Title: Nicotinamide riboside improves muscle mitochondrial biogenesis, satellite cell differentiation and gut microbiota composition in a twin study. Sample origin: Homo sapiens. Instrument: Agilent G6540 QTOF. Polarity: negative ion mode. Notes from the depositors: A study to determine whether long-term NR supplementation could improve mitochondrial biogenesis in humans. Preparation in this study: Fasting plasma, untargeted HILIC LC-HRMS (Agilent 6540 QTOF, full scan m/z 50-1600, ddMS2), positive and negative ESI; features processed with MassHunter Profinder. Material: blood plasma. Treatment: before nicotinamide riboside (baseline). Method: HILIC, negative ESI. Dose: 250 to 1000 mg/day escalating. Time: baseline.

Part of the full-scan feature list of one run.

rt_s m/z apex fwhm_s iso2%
142 530.993 8.5e2 4 -
142 396.993 1.1e3 11 -
142 582.995 1.1e3 19 -
142 557.000 9.1e2 7 -
142 701.003 8.2e2 26 -
143 318.986 1.3e3 9 -
143 408.993 1.2e3 13 -
143 565.003 1.2e3 9 -
143 622.997 9.7e2 39 -
143 568.994 8.8e2 6 -
143 476.987 8.6e2 12 -
143 274.994 8.1e2 15 -
144 432.995 1.2e3 34 -
144 400.992 1.1e3 12 -
144 570.997 9.4e2 26 -
144 460.991 8.6e2 5 -
144 380.993 8.2e2 6 -
144 614.996 1.1e3 35 -
144 524.999 1.0e3 8 -
144 391.001 1.0e3 6 -
145 558.997 9.5e2 51 -
145 130.993 9.3e2 15 -
145 502.994 9.3e2 6 -
146 440.996 1.3e3 59 -
146 248.961 1.2e3 36 -
146 498.995 9.2e2 4 -
146 410.992 9.0e2 4 -
146 629.002 8.2e2 9 -
146 531.000 9.6e2 35 -
146 494.999 9.2e2 8 -
146 711.002 9.0e2 61 -
146 386.996 8.7e2 5 -
146 676.999 8.5e2 17 -
147 352.990 9.8e2 17 -
147 542.990 9.1e2 6 -
147 661.002 8.7e2 7 -
147 384.994 1.2e3 20 -
147 584.998 1.0e3 39 -
147 568.999 9.3e2 35 -
147 404.995 8.5e2 7 -
147 843.006 8.5e2 39 -
147 542.998 8.1e2 22 -
148 486.995 1.1e3 14 -
148 336.991 1.1e3 7 -
148 534.997 1.1e3 35 -
148 609.000 9.2e2 12 -
148 280.985 9.1e2 14 -
148 707.004 8.4e2 27 -
148 726.999 8.3e2 14 -
148 360.993 8.1e2 6 -
149 500.994 1.1e3 42 -
149 482.998 1.1e3 12 -
149 436.997 9.8e2 18 -
149 528.998 9.8e2 34 -
149 544.993 9.7e2 16 -
149 638.995 8.9e2 24 -
149 236.981 8.4e2 17 -
149 538.995 1.1e3 34 -
149 426.997 1.1e3 7 -
149 368.994 1.1e3 4 -
149 418.993 9.6e2 10 -
149 731.006 9.3e2 11 -
149 446.996 9.3e2 12 -
149 603.002 9.1e2 6 -
149 651.001 9.0e2 54 -
149 549.000 8.7e2 9 -
149 520.992 8.3e2 15 -
149 749.001 8.2e2 29 -
149 765.009 8.1e2 4 -
150 464.997 1.2e3 67 -
150 390.997 1.2e3 13 -
150 470.995 1.2e3 28 -
150 466.994 1.2e3 32 -
150 448.992 1.1e3 15 -
150 386.991 1.1e3 26 -
150 763.005 1.0e3 39 -
150 306.996 1.0e3 40 -
150 240.990 9.7e2 5 -
150 521.000 9.4e2 6 -
150 576.993 9.4e2 14 -
150 719.002 8.9e2 23 -
150 706.997 8.7e2 18 -
150 201.035 8.7e2 4 -
150 669.002 8.7e2 23 -
150 635.004 8.6e2 19 -
150 751.003 8.6e2 37 -
150 312.989 8.5e2 7 -
150 424.990 1.2e3 12 -
150 306.994 1.2e3 7 -
150 362.994 1.1e3 13 -
150 588.999 1.1e3 26 -
150 354.992 1.0e3 18 -
150 496.996 1.0e3 42 -
150 438.997 9.8e2 39 -
150 448.999 9.7e2 7 -
150 709.002 9.5e2 7 -
150 554.998 9.4e2 18 -
150 769.005 9.4e2 44 -
150 627.000 9.3e2 18 -
150 493.004 8.8e2 4 -
150 673.004 8.7e2 12 -
150 652.998 8.6e2 7 -
151 408.994 1.3e3 44 -
151 612.999 1.2e3 10 -
151 436.990 1.2e3 12 -
151 490.996 1.2e3 23 -
151 344.987 1.1e3 22 -
151 512.997 1.1e3 20 -
151 340.998 1.1e3 20 -
151 334.995 1.1e3 10 -
151 338.994 1.1e3 3 -
151 382.997 1.1e3 9 -
151 476.995 1.0e3 18 -
151 787.003 9.8e2 20 -
151 636.997 9.6e2 26 -
151 420.994 9.2e2 10 -
151 885.548 9.1e2 7 -
151 482.992 9.0e2 6 -
151 587.003 8.9e2 15 -
151 825.012 8.8e2 8 -
151 829.001 8.6e2 40 -
151 715.000 8.3e2 32 -
151 739.003 8.1e2 3 -
151 286.989 8.1e2 6 -
152 400.995 1.1e3 12 -
152 450.995 1.1e3 49 -
152 458.990 1.1e3 17 -
152 362.991 1.0e3 7 -
152 342.987 1.0e3 12 -
152 504.993 9.8e2 5 -
152 693.003 9.7e2 38 -
152 580.998 9.6e2 6 -
152 296.997 9.4e2 35 -
152 510.997 9.4e2 28 -
152 691.001 9.2e2 21 -
152 647.000 8.8e2 34 -
152 662.999 8.5e2 24 -
152 777.010 8.2e2 16 -
152 502.998 1.1e3 24 -
152 583.001 1.1e3 15 -
152 416.995 1.0e3 19 -
152 579.001 9.5e2 8 -
152 569.007 9.4e2 10 -
152 560.993 9.2e2 5 -
152 340.994 9.2e2 11 -
152 487.004 9.0e2 8 -
152 498.991 8.6e2 9 -
152 717.001 8.4e2 20 -
153 366.992 1.1e3 8 -
153 811.014 1.0e3 7 -
153 767.000 8.3e2 7 -
153 645.001 8.3e2 10 -
153 356.993 9.9e2 4 -
153 590.996 9.5e2 41 -
153 526.993 9.5e2 15 -
153 370.995 9.2e2 12 -
153 602.995 8.8e2 6 -
153 402.991 8.7e2 9 -
153 429.000 8.5e2 15 -
153 592.997 8.5e2 28 -
153 601.002 8.3e2 14 -
154 564.999 9.9e2 41 -
154 854.989 8.6e2 7 -
154 288.997 8.4e2 27 -
155 572.997 1.2e3 28 -
155 426.988 1.1e3 29 -
155 661.003 1.0e3 31 -
155 314.989 1.1e3 4 -
156 396.993 1.1e3 26 -
156 259.001 1.1e3 27 -
156 274.992 1.0e3 7 -
156 478.996 8.7e2 37 -
156 224.996 8.2e2 10 -
157 320.996 1.2e3 18 -
157 372.996 1.0e3 5 -
157 590.990 9.9e2 6 -
157 316.988 8.5e2 6 -
157 480.999 1.1e3 9 -
157 561.001 9.9e2 17 -
157 286.984 8.7e2 11 -
157 757.007 8.7e2 18 -
157 683.004 8.3e2 26 -
157 691.004 8.1e2 10 -
158 518.994 9.4e2 13 -
158 318.999 8.2e2 7 -
158 537.001 1.0e3 24 -
158 342.029 9.2e2 14 -
159 346.994 1.1e3 21 -
159 645.001 9.5e2 13 -
159 704.998 8.7e2 11 -
159 567.003 8.5e2 4 -
159 743.004 8.3e2 21 -
159 695.002 8.1e2 24 -
160 356.998 1.2e3 12 -
160 679.005 1.0e3 20 -
160 262.995 1.0e3 15 -
160 442.997 9.2e2 25 -
160 506.993 8.9e2 8 -
160 322.994 8.7e2 14 -
160 414.991 8.6e2 10 -
